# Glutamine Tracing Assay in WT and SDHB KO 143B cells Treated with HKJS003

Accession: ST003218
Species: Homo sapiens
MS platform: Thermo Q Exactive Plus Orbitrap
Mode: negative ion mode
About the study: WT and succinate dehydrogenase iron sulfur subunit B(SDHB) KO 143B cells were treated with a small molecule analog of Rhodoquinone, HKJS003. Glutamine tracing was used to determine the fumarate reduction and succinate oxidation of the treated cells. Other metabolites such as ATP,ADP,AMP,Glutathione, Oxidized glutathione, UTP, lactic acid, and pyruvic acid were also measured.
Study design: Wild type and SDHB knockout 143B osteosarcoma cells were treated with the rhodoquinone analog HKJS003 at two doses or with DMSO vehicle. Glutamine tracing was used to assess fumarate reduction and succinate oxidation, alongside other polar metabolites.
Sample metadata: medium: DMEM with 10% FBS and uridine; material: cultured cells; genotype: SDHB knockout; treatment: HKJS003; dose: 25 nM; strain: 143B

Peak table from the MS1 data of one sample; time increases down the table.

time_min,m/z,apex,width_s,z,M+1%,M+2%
2.15,365.118,9.2e4,6,1,21,-
2.15,717.528,5.0e4,9,-,-,-
2.15,610.337,4.7e4,12,1,34,-
2.16,522.284,2.8e5,9,1,26,13
2.16,616.472,2.6e5,20,1,47,14
2.16,675.488,7.6e4,29,1,37,-
2.16,492.347,6.3e4,14,-,-,-
2.16,477.344,5.8e4,10,1,21,-
2.18,236.078,2.4e5,6,-,-,-
2.18,253.145,1.6e5,7,-,-,-
2.18,188.111,1.4e5,9,-,-,-
2.18,735.531,9.0e4,13,-,-,-
2.18,659.503,8.3e4,31,-,-,-
2.18,211.134,7.6e4,10,-,-,-
2.18,209.154,4.8e4,9,-,-,-
2.18,614.456,7.3e4,14,1,46,-
2.18,619.290,6.5e4,10,1,28,-
2.20,597.306,2.8e5,9,1,31,-
2.20,76.003,2.1e5,4,-,-,-
2.20,149.046,1.8e5,6,-,-,-
2.20,146.035,1.5e5,6,-,-,-
2.20,116.024,1.4e5,4,-,-,-
2.20,183.067,1.4e5,4,-,-,-
2.20,161.046,1.4e5,6,-,-,-
2.20,210.078,1.2e5,4,-,-,-
2.20,152.046,1.2e5,4,-,-,-
2.20,117.019,1.1e5,4,-,-,-
2.20,216.089,1.1e5,6,-,-,-
2.20,119.024,1.1e5,13,-,-,-
2.20,225.089,9.8e4,4,-,-,-
2.20,164.046,9.8e4,6,-,-,-
2.20,165.077,9.2e4,4,-,-,-
2.20,166.061,9.1e4,4,-,-,-
2.20,139.050,8.6e4,12,-,-,-
2.20,808.600,7.9e4,33,-,-,-
2.20,228.089,7.5e4,4,-,-,-
2.20,169.123,6.4e4,13,-,-,-
2.20,252.101,5.1e4,4,-,-,-
2.20,243.100,4.6e4,3,-,-,-
2.21,478.294,2.0e5,9,1,30,-
2.21,464.315,1.6e5,10,1,27,-
2.23,329.191,2.6e5,7,1,16,-
2.23,480.310,2.6e5,10,1,25,-
2.23,165.040,2.4e5,24,-,-,-
2.23,436.284,1.7e5,7,1,24,-
2.23,765.571,1.2e5,22,-,-,-
2.23,849.604,1.1e5,33,1,41,-
2.23,500.279,7.7e4,9,1,44,-
2.23,762.548,5.9e4,10,-,-,-
2.23,747.566,4.7e4,9,-,-,-
2.23,199.097,4.5e4,9,-,-,-
2.23,571.290,7.1e4,10,1,38,-
2.23,270.117,6.7e4,6,-,-,-
2.23,610.373,5.7e4,9,1,28,-
2.23,270.026,5.7e4,7,-,-,-
2.25,193.048,1.5e5,7,-,-,-
2.25,158.060,1.2e5,7,-,-,-
2.25,155.107,1.1e5,19,-,-,-
2.25,78.958,7.4e4,41,-,-,-
2.25,856.607,6.0e4,7,-,-,-
2.25,463.284,4.9e4,10,-,-,-
2.25,72.008,4.5e4,7,-,-,-
2.25,667.191,2.5e5,5,1,41,-
2.25,568.363,2.0e5,10,1,26,-
2.25,437.268,1.7e5,9,1,20,-
2.25,417.074,8.1e4,6,-,-,-
2.25,433.017,7.9e4,7,1,30,-
2.25,423.289,6.0e4,10,-,-,-
2.25,604.326,5.0e4,10,-,-,-
2.25,580.326,4.5e4,12,-,-,-
2.27,105.988,3.5e5,20,-,-,-
2.27,74.006,2.8e5,6,-,-,-
2.27,117.033,2.7e5,9,-,-,-
2.27,807.596,2.5e5,32,-,-,-
2.27,570.379,2.1e5,10,1,31,-
2.27,171.059,1.8e5,7,-,-,-
2.27,540.331,1.6e5,10,1,29,-
2.27,114.037,1.3e5,10,-,-,-
2.27,494.326,1.2e5,10,1,28,-
2.27,452.279,9.9e4,10,-,-,-
2.27,566.347,9.5e4,7,1,43,-
2.27,355.074,8.5e4,7,-,-,-
2.27,833.612,6.6e4,19,-,-,-
2.27,153.091,5.9e4,55,-,-,-
2.28,435.252,3.2e5,10,1,22,-
2.28,418.069,6.1e4,10,-,-,-
2.28,407.221,4.9e4,14,-,-,-
2.30,409.236,3.3e5,10,1,23,15
2.30,277.018,1.5e5,7,1,19,-
2.30,173.118,6.6e4,13,-,-,-
2.30,570.344,4.5e4,12,1,52,-
2.32,289.088,1.7e5,12,1,17,-
2.32,554.311,1.2e5,9,1,26,-
2.33,351.034,6.9e4,6,-,-,-
2.33,421.273,5.4e4,12,-,-,-
2.35,187.006,2.0e5,9,-,-,-
2.35,395.257,1.3e5,10,1,21,10
2.35,834.624,9.3e4,27,-,-,-
2.35,180.989,5.0e4,137,-,-,-
2.35,307.113,2.4e5,7,1,15,-
2.37,146.054,5.5e4,6,-,-,-
2.37,298.275,6.1e4,12,1,19,-
2.37,381.204,4.7e4,14,-,-,-
2.39,242.176,2.4e5,7,1,12,-
2.39,116.024,8.1e4,13,-,-,-
2.39,188.035,7.7e4,7,-,-,-
2.39,528.295,6.9e4,9,1,32,-
2.39,190.073,5.4e4,6,-,-,-
2.39,158.046,4.9e4,9,-,-,-
2.39,135.067,4.7e4,10,-,-,-
2.39,151.039,4.6e4,13,-,-,-
2.42,341.281,8.4e4,7,1,35,-
2.42,255.222,5.0e4,7,-,-,-
2.42,159.102,4.9e4,22,-,-,-
2.42,835.627,4.8e4,17,-,-,-
2.44,207.012,2.9e5,9,-,-,-
2.44,107.049,8.0e4,19,-,-,-
2.44,514.285,4.7e4,10,-,-,-
2.45,255.247,4.5e4,19,-,-,-
2.47,255.114,1.9e5,6,1,13,-
2.47,76.003,1.3e5,12,-,-,-
2.47,89.013,5.4e4,7,-,-,-
2.49,182.045,1.0e5,9,-,-,-
2.49,215.093,5.9e4,10,-,-,-
2.49,104.024,5.7e4,9,-,-,-
2.49,145.086,5.3e4,26,-,-,-
2.49,183.010,5.2e4,12,-,-,-
2.51,213.963,1.7e5,10,-,-,-
2.51,238.128,9.2e4,45,-,-,-
2.51,229.156,5.4e4,4,-,-,-
2.51,199.097,4.7e4,7,-,-,-
2.52,309.102,2.6e5,4,1,15,-
2.52,289.120,6.1e4,4,-,-,-
2.52,262.579,5.8e4,3,2,41,-
2.52,378.242,5.4e4,5,-,-,-
2.54,203.105,1.5e5,6,-,-,-
2.54,128.071,5.5e4,13,-,-,-
2.54,506.247,4.9e4,12,1,33,-
2.56,158.046,1.3e5,7,-,-,-
2.56,159.030,9.5e4,19,-,-,-
2.56,180.033,9.2e4,22,-,-,-
2.56,228.089,7.8e4,12,-,-,-
2.56,205.073,7.2e4,6,-,-,-
2.56,142.040,6.9e4,6,-,-,-
2.56,143.035,6.6e4,7,-,-,-
2.56,158.035,5.7e4,10,-,-,-
2.56,135.019,5.7e4,9,-,-,-
2.56,140.071,5.6e4,28,-,-,-
2.56,199.073,5.4e4,10,-,-,-
2.56,177.041,4.6e4,13,-,-,-
2.59,117.020,9.4e4,6,-,-,-
2.59,107.037,8.1e4,44,-,-,-
2.59,160.062,7.1e4,10,-,-,-
2.59,94.992,5.8e4,37,-,-,-
2.59,151.062,5.5e4,15,-,-,-
2.61,130.086,3.1e5,124,-,-,-
2.61,196.010,5.4e4,13,-,-,-
2.61,184.961,4.8e4,53,-,-,-
2.62,255.222,5.0e4,18,-,-,-
2.64,117.928,8.2e4,123,-,-,-
2.66,133.991,2.0e5,57,-,-,-
2.69,136.051,2.8e5,7,-,-,-
2.69,164.046,1.9e5,34,-,-,-
2.69,134.006,5.9e4,16,-,-,-
2.69,162.030,5.5e4,10,-,-,-
2.71,117.019,7.6e4,9,-,-,-
2.71,230.105,5.9e4,12,-,-,-
2.71,91.039,5.1e4,64,-,-,-
2.73,244.062,4.8e4,25,-,-,-
2.76,138.019,7.6e4,156,-,-,-
2.76,150.001,6.7e4,58,-,-,-
2.76,151.039,5.3e4,16,-,-,-
2.76,371.060,1.6e5,15,-,-,-
2.81,212.094,1.4e5,19,-,-,-
2.81,89.013,1.1e5,19,-,-,-
2.81,156.056,1.1e5,13,-,-,-
2.81,228.089,1.0e5,6,-,-,-
2.81,211.073,9.1e4,6,-,-,-
2.81,169.051,9.0e4,12,-,-,-
2.81,239.105,8.9e4,3,-,-,-
2.81,199.062,8.9e4,4,-,-,-
2.81,174.067,8.9e4,20,-,-,-
2.81,237.089,8.7e4,6,-,-,-
2.81,155.035,7.7e4,19,-,-,-
2.81,255.100,7.6e4,4,-,-,-
2.81,162.030,7.5e4,13,-,-,-
2.81,223.074,6.6e4,6,-,-,-
2.81,115.029,6.0e4,16,-,-,-
2.81,104.024,5.9e4,12,-,-,-
2.81,148.062,5.8e4,18,-,-,-
2.81,232.084,5.7e4,7,-,-,-
2.81,224.094,5.6e4,7,-,-,-
2.81,251.105,5.5e4,6,-,-,-
2.81,217.073,5.3e4,7,-,-,-
2.81,240.089,5.0e4,4,-,-,-
2.81,141.030,4.7e4,25,-,-,-
2.81,253.084,4.6e4,4,-,-,-
2.81,106.043,4.6e4,9,-,-,-
2.81,229.084,4.6e4,6,-,-,-
2.81,252.101,4.5e4,6,-,-,-
